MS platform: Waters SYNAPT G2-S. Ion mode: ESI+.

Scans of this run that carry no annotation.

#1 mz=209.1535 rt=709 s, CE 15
ProductMz    RA
=========================
111.8850     19
122.0610     18
124.9012     22
134.8869     23
136.0240     23
145.1495     31
146.0049     26
153.9308     24
163.8569     25
167.1868     21
172.8376     32
176.1062     25
178.0874     32
179.9270     27
186.1697     22
186.1876     45
194.9527     19
209.1553     100

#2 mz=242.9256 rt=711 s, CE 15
ProductMz    RA
=========================
111.9282     30
121.9891     51
133.1007     42
134.0960     66
166.8524     100
167.0108     30
173.0595     55
173.0825     53
173.1127     47
204.1116     43

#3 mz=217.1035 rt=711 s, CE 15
ProductMz    RA
=========================
108.0195     51
133.0999     73
135.0449     100
139.0458     31
146.0957     39
149.0816     29
164.0816     39
174.0690     29
198.1360     63
205.1230     31
217.1063     27

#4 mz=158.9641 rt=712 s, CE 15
ProductMz    RA
=========================
127.2826     70
129.0671     100

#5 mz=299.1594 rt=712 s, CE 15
ProductMz    RA
=========================
121.0019     100
121.0830     61
175.0081     42
175.0635     63
204.0070     39
231.0708     72
268.9764     44

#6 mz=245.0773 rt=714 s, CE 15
ProductMz    RA
=========================
118.0635     39
119.0093     54
131.0603     75
134.0976     53
174.7860     50
177.1260     53
184.0031     39
189.0219     44
190.1579     64
204.9963     75
215.0602     42
227.0835     53
227.1139     42
230.9543     100

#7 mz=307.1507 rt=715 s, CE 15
ProductMz    RA
=========================
108.0427     39
108.0466     18
123.0849     8
124.0513     16
136.1438     8
141.0501     13
154.0585     13
156.0126     14
156.0757     100
159.9403     9
173.0573     19
173.9819     10
181.0475     7
230.0823     8
245.0789     7
245.1052     29
267.7663     9
307.1552     10

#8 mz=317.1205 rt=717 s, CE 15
ProductMz    RA
=========================
113.8404     32
123.0088     32
135.8531     47
155.1756     49
162.1200     38
179.0402     54
185.0138     33
201.0136     38
213.2565     41
222.9347     100
251.2628     49
266.9085     36
284.3244     37
285.7974     64
287.8949     46
302.1192     38
303.2066     42
317.1194     63

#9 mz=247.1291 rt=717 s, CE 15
ProductMz    RA
=========================
116.9933     53
121.0878     76
161.9548     35
199.9362     35
206.9002     70
211.0064     100
219.8985     47
230.8188     33
241.0039     35

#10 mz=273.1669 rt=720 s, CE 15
ProductMz    RA
=========================
121.0893     42
133.0664     42
154.0447     55
160.0867     94
164.9835     39
175.0761     42
176.0735     100
176.1438     89
188.0810     50
192.1274     56
202.0967     67
203.0715     61
214.0647     83
233.2825     39
259.1279     56
273.1668     94

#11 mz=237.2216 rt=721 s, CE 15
ProductMz    RA
=========================
110.1010     100
123.0470     78
134.0986     91
216.0252     69

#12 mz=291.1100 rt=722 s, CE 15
ProductMz    RA
=========================
105.0711     52
107.9899     66
129.0203     80
130.0638     100
137.0588     36
149.1324     39
189.0241     48
189.0501     34
205.0683     64
207.0757     43
245.1103     70

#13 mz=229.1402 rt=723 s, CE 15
ProductMz    RA
=========================
104.8740     12
107.1354     38
110.9747     14
113.8402     11
116.9990     9
121.1496     14
126.1357     18
127.0737     20
135.9321     23
151.0404     12
157.0538     13
170.0982     14
172.9511     22
189.0383     18
198.9707     13
212.1520     13
223.9022     14
229.1430     100

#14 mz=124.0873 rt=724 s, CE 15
ProductMz    RA
=========================
124.0858     100

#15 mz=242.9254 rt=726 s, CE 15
ProductMz    RA
=========================
108.1269     58
112.0705     60
118.9169     51
127.8890     53
157.8894     49
167.0334     63
172.0541     63
173.0567     58
176.8470     63
187.0992     49
194.0261     65
202.1584     77
203.1771     60
215.1079     100
224.9054     51
232.8070     56
233.2604     84
235.8112     70

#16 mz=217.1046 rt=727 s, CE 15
ProductMz    RA
=========================
128.0637     69
129.0002     50
142.0904     94
147.0154     29
155.0907     56
162.1970     40
170.2055     38
186.8097     100
194.7872     42
195.1847     29
202.1238     38
209.9968     29
212.9720     35

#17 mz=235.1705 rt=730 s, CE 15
ProductMz    RA
=========================
124.0493     54
125.0613     52
132.0537     55
137.0697     82
146.0487     50
149.0966     59
163.9996     50
175.0635     68
191.1328     50
197.8300     77
199.1279     64
209.8297     57
220.0143     100
220.0611     52
221.0852     52
230.1759     100
231.8032     68
235.1740     93

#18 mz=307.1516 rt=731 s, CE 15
ProductMz    RA
=========================
108.0465     40
118.0527     6
126.0668     7
144.0557     14
154.0594     42
156.0114     26
156.0769     100
159.0789     6
173.0567     8
218.0210     6
218.0255     12
229.0011     7
230.0774     6
242.2445     15
244.0951     8
245.1014     15
252.9608     6
297.2502     16

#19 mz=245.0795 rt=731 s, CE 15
ProductMz    RA
=========================
107.0585     55
118.0519     29
124.0858     59
133.1006     41
148.0896     43
170.1079     39
174.0558     29
174.0615     47
175.1242     51
229.0728     41
237.2156     100

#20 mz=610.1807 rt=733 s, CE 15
ProductMz    RA
=========================
147.0644     15
221.0814     26
221.0862     26
266.9951     11
267.0014     15
268.0006     14
281.0473     43
281.0559     22
282.0492     14
282.2761     10
326.9651     18
355.0673     100
356.0667     23
356.0732     12
357.0619     12
358.0659     12
400.9870     12
566.0023     11

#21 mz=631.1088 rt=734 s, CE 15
ProductMz    RA
=========================
138.1273     22
172.0659     14
196.9225     13
225.8982     16
235.0742     15
241.8838     18
259.0548     28
311.0757     14
331.9983     20
364.2721     22
373.1214     28
373.2029     26
395.9370     14
537.7478     16
540.4749     14
577.7064     17
601.5219     26
631.1140     100

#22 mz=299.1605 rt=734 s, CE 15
ProductMz    RA
=========================
110.9755     72
180.9885     44
181.0130     44
198.0745     89
202.0778     100
227.1593     64
240.2349     56
275.1288     47
284.2560     81
286.2854     53

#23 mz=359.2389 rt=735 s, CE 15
ProductMz    RA
=========================
134.0463     34
141.8171     38
174.1292     39
180.9563     34
193.0838     31
203.7922     34
219.0158     31
257.1429     23
260.1803     31
311.0718     23
320.1005     33
323.6527     26
359.2432     100

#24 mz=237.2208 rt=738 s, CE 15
ProductMz    RA
=========================
107.0495     51
111.0813     51
133.0176     83
161.8072     46
162.8653     46
219.1158     100

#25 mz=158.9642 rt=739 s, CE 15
ProductMz    RA
=========================
116.0617     100
146.0739     76

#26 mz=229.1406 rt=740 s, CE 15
ProductMz    RA
=========================
106.9139     10
137.8519     11
139.0342     9
142.9515     9
149.1287     21
151.0431     11
156.9073     19
158.0987     11
167.0152     12
169.0804     11
177.1663     16
179.1090     12
179.9487     16
189.0611     12
202.1430     12
205.0242     20
217.1196     8
229.1402     100

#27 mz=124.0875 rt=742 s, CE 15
ProductMz    RA
=========================
123.0971     100
124.0883     54

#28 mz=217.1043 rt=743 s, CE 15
ProductMz    RA
=========================
110.0719     41
116.9798     66
117.0883     49
118.8353     29
137.8446     100
139.0071     68
143.8941     31
149.0613     28
156.9191     29
166.8598     31
174.9507     74
182.9967     29
187.0401     28
189.8990     31
191.0843     28
198.2384     32
207.0165     44
214.8190     51

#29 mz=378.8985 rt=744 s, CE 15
ProductMz    RA
=========================
140.9177     48
184.9740     45
206.9533     41
258.8371     54
283.8804     36
319.6783     38
358.7741     43
362.2640     100

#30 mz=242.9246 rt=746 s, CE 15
ProductMz    RA
=========================
111.9236     41
112.9434     68
115.1196     57
122.1522     45
131.0593     68
131.0855     48
143.0533     52
148.1704     61
158.0706     70
173.8627     43
175.1706     50
190.9363     68
197.0208     48
210.7983     57
217.1532     68
236.2345     100
239.1705     43
240.8783     45

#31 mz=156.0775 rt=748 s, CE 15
ProductMz    RA
=========================
128.0613     88
131.0603     60
137.2902     100
144.2872     68

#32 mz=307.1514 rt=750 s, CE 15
ProductMz    RA
=========================
108.0450     66
108.0488     17
118.0571     9
127.0532     17
141.0515     10
154.0611     29
156.0148     10
156.0760     100
158.9054     10
173.0586     34
173.0790     16
218.0173     8
231.0983     9
245.1045     10
245.1092     14
247.1174     8
248.9955     11
281.0989     13

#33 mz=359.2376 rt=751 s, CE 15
ProductMz    RA
=========================
168.8913     18
209.9275     18
221.9549     17
261.0450     19
265.2597     16
268.3012     11
313.1962     15
321.9373     25
326.0950     28
348.2080     17
359.2396     100

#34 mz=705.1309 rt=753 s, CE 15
ProductMz    RA
=========================
127.9080     34
188.0333     44
234.9495     39
340.1556     48
372.1203     48
375.8606     48
407.9429     35
435.7903     61
466.7237     39
471.2198     35
471.8242     49
476.8488     37
499.5628     56
510.3428     41
594.2059     41
596.0428     41
641.9391     38
705.1311     100

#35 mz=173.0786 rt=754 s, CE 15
ProductMz    RA
=========================
102.6434     96
108.7396     100
123.7307     69
137.0812     96

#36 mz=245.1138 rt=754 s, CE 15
ProductMz    RA
=========================
124.0883     100
148.0869     72
162.1307     64
165.1127     41
171.2187     36

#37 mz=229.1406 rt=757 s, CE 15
ProductMz    RA
=========================
104.9718     10
105.0110     9
112.9071     10
124.1636     9
129.0152     14
129.0252     18
130.8687     15
167.8920     11
168.1780     11
174.0778     10
181.7883     9
183.1518     12
190.0567     16
197.9978     9
204.2298     13
208.1627     9
222.7734     31
229.1410     100

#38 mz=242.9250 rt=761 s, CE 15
ProductMz    RA
=========================
114.9460     46
134.8461     55
135.9513     50
137.0147     45
151.8096     53
160.1393     39
164.9006     100
166.1984     41
170.2104     41
174.9160     54
188.9320     54
220.1455     46
221.9978     54
224.9988     46
228.8326     70
229.7493     46
232.0956     43
239.1317     41

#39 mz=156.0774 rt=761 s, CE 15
ProductMz    RA
=========================
113.0561     88
144.0752     100
156.0767     84

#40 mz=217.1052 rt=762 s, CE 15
ProductMz    RA
=========================
107.0486     100
119.0498     64
120.0660     41
144.0772     51
159.0928     43

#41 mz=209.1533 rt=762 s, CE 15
ProductMz    RA
=========================
109.0099     48
119.0633     51
137.0979     34
143.0844     100
151.0055     51
153.0914     51
159.0918     66
185.1150     54
194.1327     85

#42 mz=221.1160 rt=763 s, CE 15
ProductMz    RA
=========================
105.0672     32
105.0729     24
115.0573     77
119.0832     26
122.0737     31
123.0813     22
124.0618     66
135.1188     38
144.0772     39
149.0963     74
153.0536     27
161.0625     24
161.1364     34
171.9939     23
177.0925     100
191.1252     32
195.0986     28
210.1203     35

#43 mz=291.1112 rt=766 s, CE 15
ProductMz    RA
=========================
106.0751     55
107.0718     47
129.0222     31
141.0121     100
151.1244     39
158.0313     39
159.9628     63
161.0868     43
167.0704     31
174.0282     33
182.1406     43
206.0461     65
247.0305     59
249.0413     37
253.1097     61

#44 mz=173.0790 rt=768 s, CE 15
ProductMz    RA
=========================
103.0920     59
109.0775     100
113.0596     36
133.0781     43
135.0912     50
148.0658     75
158.1031     34

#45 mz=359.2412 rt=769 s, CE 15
ProductMz    RA
=========================
115.0400     71
193.1232     54
243.0518     69
302.1390     69
328.0641     54
334.7732     100
355.2294     51
359.2447     80

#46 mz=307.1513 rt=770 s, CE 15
ProductMz    RA
=========================
108.0430     20
108.0465     20
124.0525     4
128.1034     5
140.0462     4
145.0654     17
149.8904     4
154.0601     17
156.0125     8
156.0789     100
160.1218     6
203.1062     4
204.0669     8
206.0964     4
217.1954     4
245.1009     7
245.1069     5
307.1523     7

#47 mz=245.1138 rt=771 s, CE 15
ProductMz    RA
=========================
102.9896     60
104.1027     55
124.0885     61
134.1025     47
139.8356     79
143.0378     100
145.0576     96
145.1019     70
148.0871     60
159.1755     72
167.0704     55
184.8450     49
185.0931     96
188.7913     51
225.8752     89
230.0760     55
232.2775     60
241.2900     66

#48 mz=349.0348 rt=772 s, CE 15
ProductMz    RA
=========================
123.1151     36
124.9582     40
128.9570     33
143.0901     33
147.1189     43
177.1896     52
186.8251     36
192.0223     100
233.0111     83
258.0823     45
284.0901     36
293.8451     55
312.7888     83
328.8008     36
347.3022     36

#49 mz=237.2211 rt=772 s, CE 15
ProductMz    RA
=========================
105.0018     86
120.0464     93
138.9222     93
158.9140     79
160.9942     54
168.8790     54
179.1121     64
196.0984     54
219.9737     100
237.2208     100

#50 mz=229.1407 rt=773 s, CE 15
ProductMz    RA
=========================
106.1009     15
131.9749     17
136.0529     32
149.8666     21
151.0406     18
156.9200     19
169.1480     29
173.0885     18
176.8774     21
181.8195     40
183.8953     18
189.1139     21
198.2547     49
211.1210     29
213.2068     16
222.9597     22
225.7669     31
229.1436     100

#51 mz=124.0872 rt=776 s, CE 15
ProductMz    RA
=========================
124.0857     100
124.0903     71

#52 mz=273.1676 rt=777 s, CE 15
ProductMz    RA
=========================
120.0834     26
133.0353     23
133.0735     25
144.0823     32
148.0997     25
165.0569     25
173.9952     28
176.1017     33
230.1383     28
244.1416     90
273.1640     40
273.1714     100

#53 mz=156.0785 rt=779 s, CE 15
ProductMz    RA
=========================
116.7066     54
132.0740     100
144.0763     81

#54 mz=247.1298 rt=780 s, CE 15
ProductMz    RA
=========================
119.4317     76
194.0218     65
218.5851     100

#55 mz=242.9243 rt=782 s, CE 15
ProductMz    RA
=========================
117.0700     98
142.0173     30
160.9894     39
161.8688     100
175.0837     41
187.1031     48
205.1841     52

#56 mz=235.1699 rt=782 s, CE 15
ProductMz    RA
=========================
100.0365     55
108.0807     42
111.9820     75
132.9944     51
175.0447     26
177.9951     62
190.1580     49
205.0869     38
227.7930     42
235.1718     100

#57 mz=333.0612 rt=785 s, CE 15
ProductMz    RA
=========================
105.0395     71
133.1575     73
143.8306     100
144.9967     80
157.1716     82
164.9233     98
176.1047     62
188.8072     66
194.8015     71
194.9398     66
206.1562     62
220.2103     86
262.7756     62
264.0313     91
265.9133     91
289.0131     73
291.3387     75
333.0595     71

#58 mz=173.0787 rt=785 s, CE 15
ProductMz    RA
=========================
120.9577     47
133.0661     65
141.0177     29
144.0825     32
148.0908     100
158.0977     37

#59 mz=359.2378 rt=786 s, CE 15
ProductMz    RA
=========================
158.0529     44
211.0610     26
219.0859     25
224.0252     25
251.3092     41
311.0815     25
341.4209     30
359.2357     100

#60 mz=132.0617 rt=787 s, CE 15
ProductMz    RA
=========================
109.0771     100

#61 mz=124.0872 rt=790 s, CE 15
ProductMz    RA
=========================
124.0858     100
124.2533     96

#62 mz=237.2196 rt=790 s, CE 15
ProductMz    RA
=========================
120.9483     100
134.0960     60
153.1409     66
211.1213     56
222.1059     94
237.2195     63

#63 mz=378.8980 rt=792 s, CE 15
ProductMz    RA
=========================
121.9263     100
141.0839     36
153.0372     86
179.0242     38
194.1342     37
230.9377     41
230.9763     46
233.0905     41
265.9882     36
270.0663     48
275.2516     42
278.1102     76
286.9411     36
289.2434     39
327.9318     42
353.7064     47
361.1529     49
372.2515     45

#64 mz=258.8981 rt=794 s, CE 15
ProductMz    RA
=========================
109.0760     57
121.0484     38
132.0563     73
136.0893     65
139.0193     40
144.8551     38
145.0778     50
160.0860     100
164.1022     38
169.0748     44
176.8954     58
179.1094     38
208.1342     38

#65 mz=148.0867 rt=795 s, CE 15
ProductMz    RA
=========================
105.9530     88
107.0701     64
136.0774     38
142.0694     100
148.0895     50

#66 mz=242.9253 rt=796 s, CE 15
ProductMz    RA
=========================
106.0186     41
107.1194     39
113.8684     44
121.8731     48
125.1502     46
162.9925     57
190.1009     74
197.0628     63
201.0249     43
204.0181     83
204.2582     43
205.1858     96
216.9356     100
217.9750     69
218.2235     52
230.1405     43
232.0507     52
237.9470     48

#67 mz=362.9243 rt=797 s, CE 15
ProductMz    RA
=========================
104.9281     74
122.0903     48
123.1207     43
158.9604     47
160.9894     30
176.0684     51
224.1009     32
262.1278     42
305.1828     51
310.8316     32
323.9263     43
324.6662     51
326.0572     32
341.3695     100

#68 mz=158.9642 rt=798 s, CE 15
ProductMz    RA
=========================
121.0758     43
130.0648     100
134.0970     33
144.0548     40

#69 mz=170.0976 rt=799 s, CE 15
ProductMz    RA
=========================
116.0500     100
128.1798     78
170.0939     83

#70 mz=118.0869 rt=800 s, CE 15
ProductMz    RA
=========================
112.1745     100
118.0865     74

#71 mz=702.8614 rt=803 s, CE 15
ProductMz    RA
=========================
160.8664     23
214.9164     100
326.7873     33
409.1930     29
418.1291     68
472.7089     21
474.8358     44
494.2286     22
515.3514     38
519.3237     23
545.7385     36
574.7779     25
591.6217     26
614.0919     22
619.4169     35
643.8646     28
658.0348     27
680.6144     29

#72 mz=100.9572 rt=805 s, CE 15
ProductMz    RA
=========================
101.3191     100

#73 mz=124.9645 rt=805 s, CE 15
ProductMz    RA
=========================
122.7989     100

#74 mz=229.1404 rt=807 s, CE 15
ProductMz    RA
=========================
106.9157     16
116.9511     16
119.0649     14
128.8969     10
132.8815     12
132.9041     20
143.0428     16
153.8724     16
156.0297     28
176.8980     14
189.9350     30
212.8377     12
229.1397     100
